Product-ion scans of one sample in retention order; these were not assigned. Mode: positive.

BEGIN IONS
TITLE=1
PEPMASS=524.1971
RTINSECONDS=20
119.049 8
123.044 16
136.075 83
137.078 7
147.044 13
165.054 100
166.057 9
182.081 81
183.084 6
END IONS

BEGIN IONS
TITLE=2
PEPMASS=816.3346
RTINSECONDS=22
86.097 5
132.102 100
133.105 7
145.050 4
163.060 18
325.113 11
474.218 20
475.220 5
END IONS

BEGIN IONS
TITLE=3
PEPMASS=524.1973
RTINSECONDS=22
119.049 8
123.044 16
136.076 82
137.079 6
147.045 13
165.055 100
166.058 10
182.081 77
183.083 9
184.073 10
244.166 3
341.220 6
END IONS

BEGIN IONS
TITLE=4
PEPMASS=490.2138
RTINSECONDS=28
102.054 3
129.103 3
133.061 7
141.103 4
156.102 4
181.059 4
183.113 6
184.097 3
199.070 4
201.123 100
202.126 9
226.082 4
227.066 23
229.117 15
244.093 16
END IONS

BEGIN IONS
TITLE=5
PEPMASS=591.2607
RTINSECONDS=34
86.096 8
129.067 5
133.059 11
150.058 5
171.077 21
173.054 5
189.086 29
199.073 4
201.122 27
212.089 4
215.138 25
217.081 100
218.083 11
226.081 9
227.066 40
228.068 5
229.117 10
243.134 40
244.093 44
249.126 4
262.102 23
263.105 5
284.162 8
302.173 11
312.156 8
330.165 36
331.169 6
346.119 6
358.160 13
365.106 12
375.190 10
413.202 4
431.212 8
459.208 19
460.205 5
591.262 6
END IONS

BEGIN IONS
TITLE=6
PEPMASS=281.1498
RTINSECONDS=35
86.095 5
91.056 22
92.003 5
92.057 9
107.052 5
110.070 10
116.986 4
119.049 29
120.052 7
120.085 10
121.060 8
121.083 4
123.047 35
125.045 6
136.076 100
137.078 17
137.117 4
139.083 5
147.044 35
149.028 14
165.054 46
166.057 8
167.089 7
174.048 4
175.121 5
176.087 6
177.006 5
179.098 4
182.083 14
183.107 5
190.004 5
236.070 4
238.113 5
240.144 6
246.964 5
247.070 5
END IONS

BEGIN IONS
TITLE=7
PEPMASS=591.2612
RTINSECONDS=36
133.060 7
150.059 4
171.076 15
173.057 5
181.061 5
182.045 5
189.087 36
190.089 5
199.071 5
201.126 14
215.138 17
217.081 100
218.086 12
226.080 6
227.067 26
229.120 9
243.134 27
244.094 43
245.093 4
247.111 5
249.126 5
262.102 17
284.161 7
302.168 7
311.170 4
312.154 7
330.167 26
331.169 7
358.162 8
365.105 10
366.113 4
375.188 5
413.207 4
431.215 4
459.209 18
591.264 5
END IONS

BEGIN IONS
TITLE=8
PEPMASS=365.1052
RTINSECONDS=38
84.082 9
110.071 75
116.068 7
129.102 22
136.074 14
137.076 3
138.065 3
144.067 5
155.122 3
158.091 4
167.123 3
172.110 3
175.120 4
178.133 57
179.139 7
182.132 3
189.007 3
189.089 5
198.125 3
201.045 3
203.053 7
203.105 4
206.130 11
222.129 5
223.156 62
224.161 7
226.109 3
229.153 3
230.148 3
234.124 3
251.151 23
252.152 3
279.038 4
305.088 3
348.102 3
365.104 100
END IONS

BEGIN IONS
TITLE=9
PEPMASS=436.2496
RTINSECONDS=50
84.082 7
107.051 4
129.102 100
136.076 26
137.077 4
139.085 6
167.121 6
173.129 8
182.129 6
183.152 8
185.128 4
187.125 4
204.135 23
212.140 9
226.154 9
227.156 5
230.149 11
237.157 4
244.126 5
247.145 6
254.116 5
254.184 4
282.147 5
297.156 6
297.191 5
298.134 5
305.181 13
315.165 9
337.150 6
341.175 6
356.721 8
357.222 5
373.174 5
389.185 4
403.219 6
425.261 4
END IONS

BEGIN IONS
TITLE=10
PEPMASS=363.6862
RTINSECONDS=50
84.082 35
91.056 14
107.052 6
110.071 31
119.048 16
120.066 17
129.102 9
136.075 100
137.106 7
138.129 7
140.997 9
144.068 13
147.045 7
164.077 7
167.123 9
170.999 8
173.125 8
177.005 6
178.135 26
182.033 7
203.024 6
209.091 13
217.088 7
223.156 29
226.119 17
227.099 8
244.129 24
247.146 9
248.143 8
251.148 11
261.026 9
298.136 9
298.176 8
310.136 12
347.099 12
362.176 7
END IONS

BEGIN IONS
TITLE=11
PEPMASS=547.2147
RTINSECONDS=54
144.079 5
146.060 11
188.071 100
189.074 10
205.097 14
END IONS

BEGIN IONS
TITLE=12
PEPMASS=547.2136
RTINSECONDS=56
144.079 4
146.060 12
159.092 4
188.071 100
189.073 10
205.097 18
END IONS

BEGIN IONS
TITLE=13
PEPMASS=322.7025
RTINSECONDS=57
84.082 8
86.111 5
129.104 82
136.075 7
139.090 5
151.089 6
153.107 8
157.094 6
168.112 7
171.112 12
179.155 5
181.099 10
185.096 7
185.163 7
186.093 8
188.138 6
189.072 5
197.089 5
198.120 8
211.136 7
216.133 15
217.085 8
217.120 100
218.123 11
219.125 10
221.121 7
225.158 12
226.120 10
242.183 14
244.135 6
249.093 6
278.089 5
286.139 14
295.189 8
304.151 12
312.193 7
END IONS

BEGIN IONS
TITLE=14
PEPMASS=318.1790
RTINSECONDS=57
91.053 10
112.089 5
119.047 6
136.075 100
137.079 7
157.109 4
158.095 6
167.116 3
168.069 3
175.118 18
176.123 4
185.103 14
194.133 3
195.111 11
217.120 5
235.147 11
237.132 4
254.161 10
259.141 4
272.172 31
273.175 7
276.163 4
END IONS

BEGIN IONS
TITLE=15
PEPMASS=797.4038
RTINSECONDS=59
129.103 9
183.111 4
200.138 8
226.119 8
244.128 6
254.180 3
272.122 5
283.128 10
297.160 4
298.139 10
299.138 4
315.164 16
316.157 5
345.177 4
373.174 13
398.200 5
416.215 15
416.253 5
444.249 6
458.258 13
472.241 11
480.245 6
487.286 21
488.287 4
497.268 8
498.283 3
515.280 25
516.282 10
517.284 4
569.293 11
650.350 7
660.342 4
661.338 4
678.345 19
679.351 6
797.405 100
END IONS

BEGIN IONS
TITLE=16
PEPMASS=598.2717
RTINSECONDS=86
90.062 3
120.067 4
130.048 4
136.076 98
137.084 6
144.065 14
171.074 3
173.129 4
189.085 43
199.071 74
200.076 6
217.083 71
218.081 5
235.144 24
237.121 4
263.140 14
265.117 33
266.108 8
270.145 20
272.131 3
283.129 49
284.129 13
288.154 10
298.139 100
299.142 16
316.149 38
317.109 3
317.151 9
364.189 10
382.186 4
479.220 5
482.099 3
484.211 4
506.746 3
536.241 6
580.260 8
END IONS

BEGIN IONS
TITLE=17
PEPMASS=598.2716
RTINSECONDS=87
98.024 5
111.059 3
136.075 100
137.080 8
144.065 14
171.079 5
189.087 35
199.072 75
200.074 7
217.081 82
218.085 7
235.144 15
236.147 4
263.138 11
265.118 13
266.109 9
270.145 26
279.099 4
283.127 61
284.128 9
288.159 4
298.140 88
299.143 16
300.140 4
316.148 36
317.156 10
318.158 4
364.189 7
451.211 6
478.201 3
479.213 4
580.262 4
END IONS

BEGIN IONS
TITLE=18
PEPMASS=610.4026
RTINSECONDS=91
112.086 3
157.106 3
194.131 3
195.109 2
197.168 2
214.208 2
220.110 2
226.156 4
229.152 4
237.136 2
254.159 5
270.185 2
321.126 2
323.207 3
325.188 2
339.237 8
347.218 4
365.234 6
367.240 2
418.278 2
436.294 2
436.332 2
450.318 4
451.314 2
467.347 5
478.323 2
495.342 9
496.337 2
513.358 4
514.350 3
551.356 2
592.388 4
593.376 16
594.372 4
595.390 2
610.402 100
END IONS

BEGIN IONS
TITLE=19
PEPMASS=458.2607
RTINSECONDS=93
105.036 4
119.082 33
120.079 7
124.077 3
136.076 5
140.068 5
178.050 4
181.096 3
183.148 6
195.075 14
209.090 7
221.099 4
226.125 8
229.155 100
230.113 14
230.157 16
239.091 4
288.333 4
365.178 5
END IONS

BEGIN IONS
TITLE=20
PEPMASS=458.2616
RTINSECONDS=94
119.082 22
120.083 3
129.065 3
140.071 4
150.055 4
178.051 8
183.145 4
195.077 15
202.120 5
209.088 3
212.106 3
229.154 100
230.110 13
230.157 14
339.198 3
365.177 4
380.183 4
END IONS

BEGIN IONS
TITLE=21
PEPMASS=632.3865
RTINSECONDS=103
180.110 7
214.118 5
232.076 5
262.085 5
272.888 5
274.066 7
293.169 12
294.180 5
334.178 5
359.012 7
372.142 7
376.155 6
396.013 5
420.023 5
420.997 5
423.137 6
423.239 6
428.973 5
433.126 7
450.509 6
463.883 6
504.168 5
508.171 5
517.918 5
518.311 5
529.409 6
551.013 5
590.355 6
590.416 6
612.685 6
615.361 19
616.382 10
632.382 100
END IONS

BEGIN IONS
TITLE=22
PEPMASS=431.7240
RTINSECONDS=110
93.049 4
110.073 27
126.051 6
162.103 12
167.086 5
173.127 4
178.132 7
179.094 6
195.074 5
195.112 5
197.104 8
202.081 4
212.101 23
217.118 100
219.117 5
235.122 9
260.124 4
276.108 4
281.126 6
294.114 4
299.135 17
303.118 5
311.153 4
314.172 69
315.176 19
316.170 7
321.126 6
322.118 5
339.146 5
350.143 4
367.135 8
375.686 8
390.190 4
391.168 9
408.199 15
418.179 5
END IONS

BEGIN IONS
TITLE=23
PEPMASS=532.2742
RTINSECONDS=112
105.049 4
152.035 4
169.057 5
169.132 9
170.136 5
188.020 4
197.128 10
200.101 5
214.152 3
226.120 6
243.110 4
290.188 8
312.156 3
317.199 4
318.175 12
324.163 8
325.190 4
336.190 16
352.651 3
387.195 5
414.247 4
418.238 11
419.237 10
434.211 5
436.215 6
446.237 6
447.212 4
462.197 14
464.252 100
464.715 4
465.250 21
480.208 6
492.230 4
505.250 4
513.305 9
518.259 4
END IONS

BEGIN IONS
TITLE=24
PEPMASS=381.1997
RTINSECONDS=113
110.072 47
110.120 9
115.085 11
116.071 34
152.079 11
153.063 10
162.121 12
163.104 13
167.079 13
175.034 10
177.074 11
179.097 13
184.105 12
184.879 11
190.098 9
195.079 11
197.104 20
203.085 10
212.101 60
213.121 100
214.127 14
225.102 14
226.158 13
256.077 9
258.097 10
271.144 19
276.104 10
293.135 10
299.135 12
300.155 10
311.138 17
321.130 15
322.139 16
339.141 19
349.120 12
367.137 19
END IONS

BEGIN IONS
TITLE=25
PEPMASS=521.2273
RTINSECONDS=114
86.097 10
102.058 5
104.053 19
129.065 5
130.052 4
141.068 4
148.062 16
152.107 3
169.130 8
170.120 7
188.075 5
197.130 21
198.135 4
199.133 4
215.139 100
216.140 6
217.136 7
225.129 5
226.136 3
231.098 5
243.132 22
244.136 4
245.138 4
261.091 4
263.095 3
279.099 59
280.102 7
281.099 5
356.161 4
398.962 3
428.658 4
END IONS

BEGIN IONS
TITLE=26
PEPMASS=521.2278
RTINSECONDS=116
86.097 5
104.052 21
129.065 7
148.060 26
170.117 5
197.129 24
215.139 100
216.142 12
217.137 8
225.122 6
231.099 11
243.134 21
262.074 3
279.101 38
END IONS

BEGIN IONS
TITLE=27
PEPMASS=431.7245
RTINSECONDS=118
86.098 4
110.071 30
115.086 4
162.102 14
167.082 6
178.134 8
179.093 5
195.112 8
197.104 9
199.105 5
212.103 23
213.111 4
217.118 100
218.123 14
225.097 5
235.120 9
236.122 4
281.122 7
291.118 6
294.119 4
296.163 4
299.134 17
303.122 8
314.171 89
315.170 10
316.168 4
321.126 5
339.143 12
350.147 4
367.133 8
375.181 7
390.185 5
391.171 8
408.200 12
409.200 5
419.170 4
END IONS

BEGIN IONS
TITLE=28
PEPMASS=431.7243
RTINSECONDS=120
110.071 17
162.101 10
167.085 4
190.094 5
195.112 8
197.102 9
199.108 5
212.102 19
213.126 5
217.118 100
218.120 8
225.098 4
235.117 7
281.124 5
291.121 6
296.160 4
299.133 17
303.122 5
314.171 69
315.174 9
316.174 4
321.127 5
322.119 5
339.142 6
349.123 6
350.148 4
366.174 3
367.134 5
375.183 10
375.684 5
390.187 5
391.174 7
408.199 10
409.198 4
418.184 4
419.168 4
END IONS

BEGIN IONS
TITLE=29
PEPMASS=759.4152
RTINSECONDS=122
136.049 2
169.131 2
175.119 4
197.131 4
226.118 4
233.129 2
286.140 1
340.208 3
365.105 2
366.170 2
382.233 1
383.204 8
383.304 2
384.205 3
400.227 3
412.166 1
418.171 1
464.267 1
465.096 2
473.177 2
479.267 2
481.062 1
486.238 2
513.266 1
520.733 2
546.268 2
549.281 2
561.144 2
585.298 2
643.324 3
660.361 1
717.394 2
741.398 2
742.391 9
743.393 6
759.414 100
END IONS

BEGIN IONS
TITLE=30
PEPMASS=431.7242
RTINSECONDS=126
110.071 28
126.055 4
162.103 13
167.083 5
178.134 6
179.092 6
184.107 4
190.096 4
195.113 5
197.103 12
212.103 16
213.121 3
217.118 100
218.122 10
225.098 3
235.119 5
271.140 3
281.123 6
291.121 4
296.161 4
299.135 15
303.120 6
314.171 87
315.174 14
316.173 4
321.130 8
322.120 3
339.140 9
349.129 3
367.137 9
375.182 10
390.187 4
391.172 6
408.197 16
409.202 5
418.185 5
END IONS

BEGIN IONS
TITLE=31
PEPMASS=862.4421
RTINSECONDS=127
110.072 3
178.130 3
195.107 4
212.106 2
217.116 5
299.137 3
314.170 35
315.176 7
316.163 10
325.190 2
394.201 3
412.222 3
433.219 3
436.192 6
451.226 5
473.170 3
501.232 2
503.272 4
521.281 15
522.288 9
531.264 11
532.262 3
539.257 3
540.203 3
549.278 58
550.279 8
551.270 4
628.325 3
646.325 7
652.309 3
749.347 3
750.385 2
844.437 5
845.413 3
846.435 3
862.445 100
END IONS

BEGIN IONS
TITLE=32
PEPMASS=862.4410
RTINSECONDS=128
178.131 5
184.107 3
197.103 3
206.128 2
217.116 9
235.122 3
298.153 2
314.173 39
315.183 3
316.162 9
339.144 4
384.221 2
408.195 5
409.218 2
412.218 4
433.213 3
434.221 3
436.199 5
451.229 4
474.163 2
479.192 3
521.286 10
522.285 4
531.264 15
532.270 6
533.261 3
538.272 2
549.277 34
550.284 18
618.322 2
646.335 9
781.403 3
811.641 2
844.429 2
845.417 2
862.439 100
END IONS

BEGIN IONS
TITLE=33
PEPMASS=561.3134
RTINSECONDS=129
129.102 37
136.075 100
137.080 8
169.134 10
200.139 12
210.123 7
226.153 32
244.128 10
283.129 33
297.191 15
298.138 7
325.220 7
347.715 10
356.721 25
370.716 9
396.259 6
398.200 6
406.252 11
416.249 9
425.279 9
429.243 7
429.741 9
438.254 17
438.756 9
444.247 6
452.253 21
452.753 12
453.251 7
487.787 8
497.271 8
501.786 8
511.778 26
512.277 15
522.301 6
526.303 6
561.306 26
END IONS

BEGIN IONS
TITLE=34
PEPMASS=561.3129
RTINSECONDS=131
120.064 8
129.102 33
136.076 100
137.080 9
169.133 7
197.128 6
226.154 29
227.156 6
265.117 6
283.129 24
297.194 9
298.140 6
312.182 5
325.225 7
347.715 7
356.721 25
357.218 9
370.715 8
396.258 7
406.253 7
425.284 6
429.738 5
438.251 19
438.758 7
443.252 7
452.252 9
452.752 7
487.285 5
487.785 11
488.287 5
501.783 5
511.776 19
512.280 11
515.280 6
544.312 5
561.309 11
END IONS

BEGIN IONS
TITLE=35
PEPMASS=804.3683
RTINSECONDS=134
110.072 11
129.101 11
136.076 7
203.102 100
204.106 8
228.170 4
231.124 10
249.099 4
261.122 4
267.109 8
347.218 5
364.123 3
365.229 5
366.165 14
367.170 5
382.135 6
494.265 3
609.300 4
728.317 5
728.646 5
804.367 55
END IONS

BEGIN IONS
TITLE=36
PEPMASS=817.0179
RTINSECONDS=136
110.072 12
129.103 39
136.074 16
152.079 7
155.086 8
155.120 6
183.148 6
193.132 6
203.104 93
204.103 20
221.102 10
231.126 9
249.092 10
262.131 7
267.117 8
347.225 8
366.165 8
582.105 6
607.347 8
623.250 7
667.278 7
673.602 7
695.954 7
731.267 7
739.965 7
740.966 12
741.295 22
741.631 9
749.313 7
749.677 6
783.982 7
784.325 9
796.340 7
811.025 6
812.692 9
817.015 100
END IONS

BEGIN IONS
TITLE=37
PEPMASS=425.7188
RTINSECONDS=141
84.081 28
119.047 24
120.082 16
129.102 100
130.108 8
136.075 70
154.095 11
181.060 9
181.131 19
183.003 9
185.097 9
195.148 13
198.090 27
198.125 15
202.119 11
203.102 65
207.152 14
209.054 10
209.094 24
212.119 9
221.105 8
226.085 36
226.119 66
227.104 10
243.112 23
244.129 19
244.165 22
297.097 8
301.674 11
329.219 10
337.155 13
338.154 8
339.209 15
354.179 33
355.163 22
368.168 9
END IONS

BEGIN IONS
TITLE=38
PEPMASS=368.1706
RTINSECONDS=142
162.068 7
180.110 8
181.101 7
187.042 15
189.090 7
213.012 7
220.073 8
221.087 11
223.114 10
244.163 14
246.116 13
249.105 7
253.129 8
254.083 10
254.128 8
265.088 8
271.098 8
281.091 16
283.067 8
287.132 9
291.133 7
293.143 11
302.144 100
303.141 15
310.071 10
311.154 8
316.105 8
326.098 9
331.150 8
335.135 7
343.126 8
349.155 16
END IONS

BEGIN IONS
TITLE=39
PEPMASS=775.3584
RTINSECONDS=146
110.072 24
116.070 60
129.102 38
136.076 51
203.101 21
228.171 13
231.123 26
239.114 8
266.129 7
267.109 22
279.134 72
280.136 10
347.221 15
365.229 10
366.168 9
382.136 14
433.217 8
494.273 8
497.243 7
510.198 10
609.303 12
638.276 8
651.622 8
682.307 7
699.307 8
699.635 13
727.335 8
727.673 9
736.667 20
737.003 17
737.342 23
764.824 14
765.331 7
773.344 12
773.846 9
775.357 100
END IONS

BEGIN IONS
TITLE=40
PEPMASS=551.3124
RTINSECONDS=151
98.059 3
115.085 6
126.054 7
183.147 37
184.151 4
195.110 8
198.121 15
211.142 38
212.142 7
226.116 77
227.101 17
244.126 6
295.174 5
305.157 6
308.193 6
323.168 31
324.161 6
325.219 5
341.178 44
342.181 7
408.255 7
436.250 19
437.252 4
438.229 100
439.232 20
440.235 3
551.312 21
END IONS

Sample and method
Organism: Homo sapiens
Acquired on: maXis
This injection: material: breast milk; extract: methanol-water (4:1); clinical group: healthy; method: positive ESI, C18 RP-UPLC, maXis Impact, 10 uL injection
